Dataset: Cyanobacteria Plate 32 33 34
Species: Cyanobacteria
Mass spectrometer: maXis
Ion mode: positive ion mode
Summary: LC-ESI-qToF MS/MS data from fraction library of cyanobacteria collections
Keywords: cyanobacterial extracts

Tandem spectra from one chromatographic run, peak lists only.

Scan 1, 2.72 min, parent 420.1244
	121.0651 23
	164.1063 18
	192.1003 17
	204.1020 35
	216.1011 18
	222.1122 16
	252.1238 15
	382.1494 56
	418.1256 100
	420.1238 37

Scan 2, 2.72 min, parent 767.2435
	121.0643 44
	137.0598 27
	202.0857 32
	204.1006 39
	220.0965 100
	222.1133 23
	267.0855 21
	382.1489 46
	386.0988 41
	767.2466 42

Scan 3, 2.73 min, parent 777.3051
	121.0645 41
	202.0860 27
	204.1013 44
	220.0973 100
	222.1120 37
	382.1501 26
	388.0988 32
	396.1641 50
	773.2343 31
	777.3066 30

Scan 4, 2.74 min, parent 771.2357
	121.0650 24
	137.0598 18
	174.0904 25
	202.0862 17
	204.1025 23
	220.0966 100
	267.0862 14
	386.0995 28
	388.0948 11
	771.2363 63

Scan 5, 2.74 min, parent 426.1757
	121.0642 72
	162.0898 21
	174.0905 47
	186.0919 25
	202.0855 46
	204.1017 29
	222.1113 80
	232.0981 19
	393.1286 27
	426.1756 100

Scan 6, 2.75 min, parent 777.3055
	121.0637 68
	202.0866 33
	204.1000 50
	220.0970 100
	222.1123 33
	386.0993 39
	388.0988 51
	396.1640 79
	774.1887 29
	774.2233 28

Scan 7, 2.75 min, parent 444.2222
	121.0647 61
	162.0911 20
	174.0908 15
	186.0924 20
	204.1021 52
	216.1017 15
	222.1126 100
	398.1467 20
	398.1795 20
	412.1584 44

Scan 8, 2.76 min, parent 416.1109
	121.0655 58
	147.0791 19
	186.0911 36
	204.1015 19
	206.1173 23
	214.0853 24
	220.0959 15
	222.1111 23
	232.0971 28
	416.1113 100

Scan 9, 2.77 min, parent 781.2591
	121.0648 30
	137.0601 25
	220.0962 48
	222.1111 29
	242.0659 37
	288.1062 25
	313.1281 33
	396.1645 100
	397.1712 23
	781.2606 60

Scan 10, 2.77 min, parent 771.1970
	121.0644 26
	137.0598 22
	202.0841 22
	204.1017 24
	220.0966 57
	303.0636 25
	382.1504 26
	386.0994 100
	388.0956 26
	771.1955 44

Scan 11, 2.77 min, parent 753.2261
	121.0647 80
	174.0910 23
	202.0845 25
	204.1019 27
	220.0960 63
	285.0972 21
	368.1343 96
	369.1383 30
	386.1002 37
	753.2271 100

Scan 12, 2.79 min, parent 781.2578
	121.0645 37
	137.0589 26
	204.1013 23
	242.0663 31
	288.1066 24
	313.1280 44
	382.1508 24
	396.1659 100
	397.1670 24
	781.2557 59

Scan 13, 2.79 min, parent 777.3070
	121.0643 35
	137.0594 26
	204.1010 23
	242.0658 37
	288.1066 28
	299.1122 23
	382.1495 34
	388.0984 24
	396.1664 79
	777.3086 100

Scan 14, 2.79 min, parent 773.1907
	121.0645 37
	137.0592 21
	204.1008 28
	220.0962 22
	278.0402 32
	382.1492 25
	386.0996 100
	388.0978 32
	771.1912 52
	773.1904 31

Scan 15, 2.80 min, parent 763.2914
	121.0648 41
	202.0858 19
	204.1019 24
	222.1116 23
	242.0646 29
	274.0911 30
	299.1120 31
	382.1504 100
	386.0974 26
	763.2934 29

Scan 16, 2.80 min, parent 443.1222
	121.0640 100
	174.0919 27
	188.1072 35
	202.0861 40
	204.0993 40
	216.1015 39
	222.1116 51
	261.1208 33
	407.1464 63
	443.1217 97

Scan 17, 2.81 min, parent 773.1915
	121.0650 19
	137.0596 26
	204.1019 19
	278.0426 20
	303.0632 19
	386.1005 100
	387.1033 19
	388.0976 29
	771.1931 45
	773.1910 38

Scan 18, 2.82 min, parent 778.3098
	121.0644 25
	137.0596 20
	204.1008 19
	220.0966 14
	242.0661 28
	288.1070 17
	313.1287 26
	386.0992 23
	388.0963 20
	396.1657 100

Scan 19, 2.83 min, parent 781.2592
	121.0649 26
	137.0594 17
	220.0963 18
	242.0666 23
	288.1077 22
	313.1285 33
	386.0998 14
	396.1654 100
	397.1680 19
	781.2579 75

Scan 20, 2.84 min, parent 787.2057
	121.0646 27
	137.0595 26
	162.0916 27
	267.0849 24
	396.1660 53
	400.1170 100
	402.1127 50
	784.2530 36
	785.2100 39
	787.2068 28

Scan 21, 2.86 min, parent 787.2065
	121.0641 20
	162.0911 20
	204.1018 19
	222.1136 18
	396.1656 38
	400.1157 100
	401.1170 17
	402.1150 33
	785.2130 27
	787.2093 26

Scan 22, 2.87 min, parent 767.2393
	121.0653 50
	137.0591 22
	202.0861 22
	204.1016 41
	220.0973 21
	222.1121 30
	267.0862 25
	303.0639 47
	386.0988 100
	767.2369 26

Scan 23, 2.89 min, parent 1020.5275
	174.1150 14
	199.1040 10
	222.1118 12
	223.1174 13
	420.1916 13
	434.1777 13
	436.1805 11
	1002.5172 18
	1003.5301 15
	1020.5258 100

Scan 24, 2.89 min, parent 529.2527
	169.0414 52
	198.0684 100
	222.1122 47
	226.0629 79
	228.0593 44
	254.0581 92
	256.0537 37
	357.1586 29
	397.1511 43
	529.2545 90

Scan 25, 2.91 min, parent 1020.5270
	181.1331 8
	215.1161 7
	220.0954 7
	420.1910 9
	434.1827 10
	918.4573 7
	1002.5145 15
	1003.5245 9
	1004.5178 9
	1020.5256 100

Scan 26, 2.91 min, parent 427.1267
	121.0642 67
	218.1197 26
	225.1027 36
	243.1131 75
	245.1290 70
	246.1305 18
	261.1242 20
	391.1511 67
	392.1544 19
	427.1269 100

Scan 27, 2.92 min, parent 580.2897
	121.0650 16
	196.1435 100
	197.1487 9
	198.0674 16
	222.1140 31
	224.1375 16
	449.1905 37
	450.1987 9
	451.1932 9
	580.2900 39

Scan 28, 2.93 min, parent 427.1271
	121.0651 57
	174.0926 27
	218.1177 38
	225.1017 35
	243.1129 90
	245.1290 100
	246.1299 20
	261.1231 27
	391.1498 80
	427.1270 100

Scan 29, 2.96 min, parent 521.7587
	121.0657 14
	198.0663 27
	199.1082 8
	200.0632 15
	204.1019 9
	226.0592 9
	436.1795 8
	513.2568 9
	520.1877 8
	521.7582 100

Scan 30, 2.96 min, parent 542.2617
	158.1171 82
	163.0950 18
	169.0415 39
	198.0686 69
	200.0656 21
	226.0620 53
	254.0576 100
	357.1554 52
	359.1540 20
	411.1671 44

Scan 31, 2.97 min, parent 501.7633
	121.0648 40
	198.0672 100
	199.1084 31
	200.0631 33
	200.1652 20
	222.1123 21
	487.7651 43
	488.2625 31
	488.7624 28
	501.7642 39

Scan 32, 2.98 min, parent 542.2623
	158.1172 84
	169.0405 39
	198.0674 91
	200.0642 29
	226.0622 76
	228.0588 28
	254.0581 100
	256.0531 33
	357.1577 45
	411.1667 52

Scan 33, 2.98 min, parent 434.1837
	121.0655 99
	160.0768 13
	174.0926 13
	218.1138 19
	243.1101 38
	245.1284 58
	261.1222 100
	392.1691 40
	410.1761 23
	419.1796 21

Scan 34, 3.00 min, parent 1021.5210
	198.0694 12
	209.1274 13
	223.1138 9
	434.1873 28
	435.1858 8
	1002.5142 12
	1003.5151 25
	1004.5093 13
	1005.5038 14
	1021.5179 100

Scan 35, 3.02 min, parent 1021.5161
	181.1333 12
	209.1293 20
	357.1531 10
	434.1827 28
	436.1797 12
	822.4274 12
	1003.5109 19
	1004.5062 19
	1005.5086 27
	1021.5161 100

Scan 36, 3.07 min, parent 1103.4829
	202.0821 10
	434.1815 14
	1005.5092 45
	1006.5135 42
	1007.5170 17
	1008.5051 21
	1023.5255 100
	1024.5319 65
	1025.5249 78
	1026.5221 30

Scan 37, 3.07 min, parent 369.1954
	105.0702 29
	106.0738 6
	121.0662 6
	144.0792 8
	161.0715 7
	174.0815 6
	198.0663 7
	265.1320 7
	266.1345 6
	369.1956 100

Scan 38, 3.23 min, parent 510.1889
	121.0643 34
	144.0588 8
	161.0819 15
	162.0906 13
	174.0892 12
	186.0925 27
	198.0670 22
	204.1008 37
	222.1120 14
	510.1888 100

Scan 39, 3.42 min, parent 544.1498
	121.0646 37
	160.0748 13
	161.0839 16
	162.0912 10
	174.0905 9
	186.0906 25
	198.0654 12
	204.1004 48
	222.1110 16
	544.1497 100

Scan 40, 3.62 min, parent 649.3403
	121.0648 2
	222.1082 2
	277.0890 49
	278.0917 6
	279.0915 4
	338.1092 2
	646.3071 3
	649.3400 100

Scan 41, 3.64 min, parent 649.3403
	162.0878 4
	222.1128 10
	277.0893 54
	278.0902 7
	337.1022 15
	557.3007 4
	646.3900 3
	649.3383 100

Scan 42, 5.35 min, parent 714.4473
	693.5186 3
	710.4965 3
	714.4489 100

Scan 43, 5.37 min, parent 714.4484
	120.0532 1
	710.4987 3
	711.4927 2
	712.8436 1
	714.4475 100

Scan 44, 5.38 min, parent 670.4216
	121.0728 2
	200.1011 1
	667.4799 3
	668.4271 1
	670.4215 100

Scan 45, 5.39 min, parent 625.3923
	505.9935 2
	605.4222 2
	621.4378 4
	622.0311 14
	622.4359 5
	623.0337 6
	623.4396 3
	625.3926 100

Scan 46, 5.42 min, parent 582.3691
	155.0678 4
	199.0944 4
	227.1226 3
	232.0943 4
	243.1238 4
	262.0992 3
	347.1699 4
	375.1934 3
	469.2406 4
	582.3688 100

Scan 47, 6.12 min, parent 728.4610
	215.0909 16
	222.1050 11
	725.4264 10
	728.4622 100

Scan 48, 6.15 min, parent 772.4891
	121.0678 21
	770.4559 15
	772.4880 100

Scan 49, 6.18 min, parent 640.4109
	271.1535 8
	365.1330 22
	375.2068 10
	391.1960 13
	537.2216 9
	640.4113 100

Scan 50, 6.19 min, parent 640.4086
	102.0608 9
	148.1164 8
	186.0850 8
	199.0945 15
	220.0950 8
	553.2958 8
	640.4100 100

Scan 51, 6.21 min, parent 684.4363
	222.1169 4
	597.3198 6
	598.3255 4
	682.3961 4
	682.4464 5
	684.4363 100

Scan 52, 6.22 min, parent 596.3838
	155.0719 12
	198.0691 56
	216.0999 13
	365.1320 10
	466.2491 11
	468.2525 9
	492.3171 10
	509.2739 21
	594.4204 24
	596.3857 100

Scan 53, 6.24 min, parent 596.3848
	121.0683 18
	132.0798 8
	198.0680 12
	466.2632 8
	509.2755 23
	510.2772 10
	537.1665 9
	594.4255 32
	594.4963 15
	596.3832 100

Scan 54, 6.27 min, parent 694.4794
	691.5263 7
	692.4400 8
	692.4890 12
	694.4732 100

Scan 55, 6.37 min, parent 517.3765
	105.0708 11
	121.0693 14
	186.1170 12
	213.1402 5
	303.1888 6
	387.2474 6
	514.3652 7
	515.2574 5
	515.3729 10
	517.3740 100

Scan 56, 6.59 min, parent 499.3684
	121.0646 21
	199.1236 9
	286.1615 9
	379.3120 45
	380.3116 27
	381.3259 6
	392.3277 6
	395.3039 9
	497.3930 7
	499.3670 100

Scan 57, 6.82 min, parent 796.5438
	109.0299 17
	209.0112 36
	239.2376 18
	313.2721 61
	331.2827 49
	332.2868 16
	465.2484 13
	465.2881 14
	778.5104 17
	796.5458 100

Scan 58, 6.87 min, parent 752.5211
	262.2605 3
	746.4216 2
	748.5591 6
	749.5004 3
	749.5539 5
	752.5197 100

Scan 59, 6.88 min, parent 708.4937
	133.0892 4
	314.2878 4
	704.5505 6
	706.4912 4
	708.4961 100

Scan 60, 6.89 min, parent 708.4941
	704.5328 6
	705.5432 3
	706.0030 2
	706.2778 2
	706.4968 4
	708.4941 100

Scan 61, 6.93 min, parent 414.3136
	103.0554 6
	105.0692 35
	190.1577 6
	310.2516 5
	335.2231 9
	342.1718 7
	344.1714 5
	346.1866 8
	412.2567 14
	414.3141 100

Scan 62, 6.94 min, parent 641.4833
	133.0861 15
	177.1119 33
	221.1351 12
	265.1630 8
	309.1884 8
	415.2573 8
	459.2791 100
	460.2807 22
	638.4952 9
	639.4725 8

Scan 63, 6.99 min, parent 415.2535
	105.0695 100
	106.0800 24
	133.0891 18
	310.2531 38
	413.2545 24

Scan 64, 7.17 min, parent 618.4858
	148.1115 21
	406.3138 19
	432.3287 38
	502.3971 17
	516.3859 26
	517.3937 16
	530.4001 35
	615.4769 17
	616.4691 51
	618.4861 100

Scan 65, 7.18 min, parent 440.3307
	105.0703 30
	121.0672 9
	133.0874 5
	239.1486 10
	240.1540 8
	321.3276 8
	336.2676 12
	438.2734 6
	438.3689 11
	440.3284 100

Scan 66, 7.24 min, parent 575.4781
	105.0679 36
	107.0878 26
	286.2140 100
	331.3178 36
	370.2726 51
	379.3944 51
	415.4145 29
	472.3790 70
	572.4458 57
	573.4537 27

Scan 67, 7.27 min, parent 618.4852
	105.0713 16
	148.1128 24
	406.3102 26
	407.3105 19
	432.3232 34
	433.3313 14
	490.3692 29
	516.3833 30
	616.4730 36
	618.4868 100

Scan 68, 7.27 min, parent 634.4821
	319.2244 12
	320.2000 19
	336.2297 13
	360.2297 24
	444.2902 13
	474.3659 12
	532.3755 14
	631.4783 14
	632.4673 36
	634.4822 100

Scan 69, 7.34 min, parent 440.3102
	105.0704 51
	239.1534 8
	321.3214 5
	336.2461 13
	440.3114 100

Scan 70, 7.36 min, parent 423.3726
	105.0704 13
	239.1478 10
	353.3000 9
	356.1794 5
	421.3565 11
	423.3740 100

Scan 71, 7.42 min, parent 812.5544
	109.0270 10
	209.0108 15
	239.2372 18
	240.2388 8
	313.2741 16
	331.2844 27
	465.2475 14
	809.5566 100
	810.5633 71
	812.5641 14

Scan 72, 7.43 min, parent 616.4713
	105.0685 16
	404.2952 23
	406.3102 16
	430.3115 17
	432.3282 22
	446.3434 10
	514.3663 16
	516.3796 26
	614.4636 18
	616.4700 100

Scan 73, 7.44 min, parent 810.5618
	95.0828 21
	109.0262 14
	209.0118 22
	239.2384 35
	313.2669 26
	331.2828 34
	465.2534 18
	806.6093 14
	808.6063 16
	810.5681 100

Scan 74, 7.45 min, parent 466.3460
	105.0688 23
	106.0773 5
	167.0475 4
	337.1036 6
	362.2815 6
	464.2095 6
	464.3878 17
	466.3471 100

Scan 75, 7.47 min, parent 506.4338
	105.0694 19
	121.0635 9
	503.4098 5
	504.3706 7
	504.4243 5
	506.4351 100

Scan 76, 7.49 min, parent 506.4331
	105.0697 5
	384.3612 6
	504.3780 10
	506.4344 100

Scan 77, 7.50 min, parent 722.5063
	198.0668 4
	222.1463 3
	226.0657 5
	323.1546 4
	338.3418 10
	339.3437 5
	351.1469 3
	719.5567 5
	720.5300 5
	722.5104 100

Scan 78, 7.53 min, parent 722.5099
	323.1497 4
	338.3435 10
	339.3477 4
	351.1531 5
	369.1527 3
	505.3220 3
	718.5496 3
	720.4862 2
	720.5428 3
	722.5125 100

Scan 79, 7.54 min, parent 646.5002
	211.1348 11
	238.1564 8
	432.3242 30
	433.3271 11
	516.3857 20
	517.3998 7
	557.4163 8
	558.4147 9
	643.4871 9
	644.5033 100

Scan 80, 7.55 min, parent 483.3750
	105.0684 16
	178.1241 5
	254.1008 4
	319.3086 8
	366.3131 4
	367.3271 5
	379.3134 5
	385.2660 4
	481.4098 5
	483.3729 100

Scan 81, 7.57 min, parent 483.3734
	105.0697 15
	106.0737 3
	186.1125 6
	319.3132 3
	356.3067 2
	379.3104 7
	385.2578 4
	407.3341 3
	481.4197 4
	483.3743 100

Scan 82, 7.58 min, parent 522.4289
	105.0690 17
	148.1121 21
	336.2675 100
	337.2735 23
	350.2834 11
	393.3250 22
	420.3263 40
	520.2932 24
	520.3990 15
	522.4307 98

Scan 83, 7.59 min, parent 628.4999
	133.0866 23
	177.1119 8
	221.1399 7
	371.2302 5
	415.2541 82
	416.2566 17
	417.2569 5
	611.4643 5
	626.4979 17
	628.5008 100

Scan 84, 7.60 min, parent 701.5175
	221.0955 1
	222.1494 1
	503.3060 1
	504.3098 1
	633.4482 1
	698.4666 1
	701.5170 100

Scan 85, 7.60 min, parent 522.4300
	121.0641 12
	225.1539 9
	336.2685 75
	337.2699 20
	400.2346 9
	420.3267 59
	421.3281 15
	520.2881 13
	520.4114 9
	522.4301 100

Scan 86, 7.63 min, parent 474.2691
	105.0695 40
	106.0744 6
	370.2021 7
	371.2055 5
	372.2021 5
	471.3741 4
	472.3739 4
	472.4484 15
	474.2698 100

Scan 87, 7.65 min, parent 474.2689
	105.0700 43
	106.0713 7
	175.1278 4
	358.3031 4
	364.2979 4
	370.2020 11
	372.2007 6
	471.3763 4
	472.4480 15
	474.2685 100

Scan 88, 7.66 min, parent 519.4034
	105.0704 29
	121.0622 15
	224.1460 13
	336.2687 83
	364.2980 25
	420.3272 100
	421.3249 22
	448.3559 18
	504.4216 17
	516.4158 17

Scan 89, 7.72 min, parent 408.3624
	105.0699 13
	406.3370 4
	408.3618 100

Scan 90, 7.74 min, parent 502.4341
	105.0669 18
	134.0954 28
	148.1214 14
	174.1232 20
	294.2754 23
	386.3436 15
	400.3478 19
	412.3618 16
	500.4449 14
	502.4350 100

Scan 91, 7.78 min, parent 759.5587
	105.0689 1
	137.0978 1
	287.2330 1
	694.2784 1
	727.5489 1
	757.5571 1
	757.8527 1
	759.5588 100

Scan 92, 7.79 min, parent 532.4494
	105.0711 12
	211.1338 7
	222.1107 6
	320.1937 7
	336.2687 12
	337.2695 8
	404.2470 8
	418.3429 9
	530.4340 6
	532.4509 100

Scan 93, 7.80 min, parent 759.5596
	759.5602 100

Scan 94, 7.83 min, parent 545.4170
	105.0705 32
	148.1138 25
	238.1617 19
	336.2667 86
	337.2671 43
	362.2875 30
	428.3875 28
	460.3571 100
	542.4885 24
	543.4936 22

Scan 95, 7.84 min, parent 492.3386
	103.0513 14
	105.0698 28
	106.0761 6
	388.2661 11
	388.3496 8
	389.2827 7
	489.4412 14
	490.2870 7
	490.3998 7
	492.3375 100

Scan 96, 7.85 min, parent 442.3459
	105.0702 34
	106.0752 7
	338.2835 8
	370.2089 7
	372.2079 4
	372.2557 4
	440.2854 18
	442.3458 100

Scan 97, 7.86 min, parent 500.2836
	103.0527 7
	105.0694 34
	369.3274 25
	370.3307 7
	396.2187 11
	398.2135 10
	497.3881 10
	498.3953 6
	498.4656 9
	500.2824 100

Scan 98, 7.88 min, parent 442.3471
	105.0703 18
	106.0755 4
	271.1592 3
	338.2852 9
	370.2062 5
	440.2808 8
	442.3467 100

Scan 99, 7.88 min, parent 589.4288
	105.0689 15
	121.0652 11
	380.2916 11
	448.3590 13
	484.4099 11
	490.3625 15
	504.3823 37
	586.5110 26
	587.5168 12
	589.4276 100

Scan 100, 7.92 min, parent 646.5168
	416.3378 17
	432.3290 32
	516.3818 20
	556.4131 26
	557.4141 16
	558.4232 20
	626.4922 17
	643.4888 21
	644.5023 71
	646.5133 100
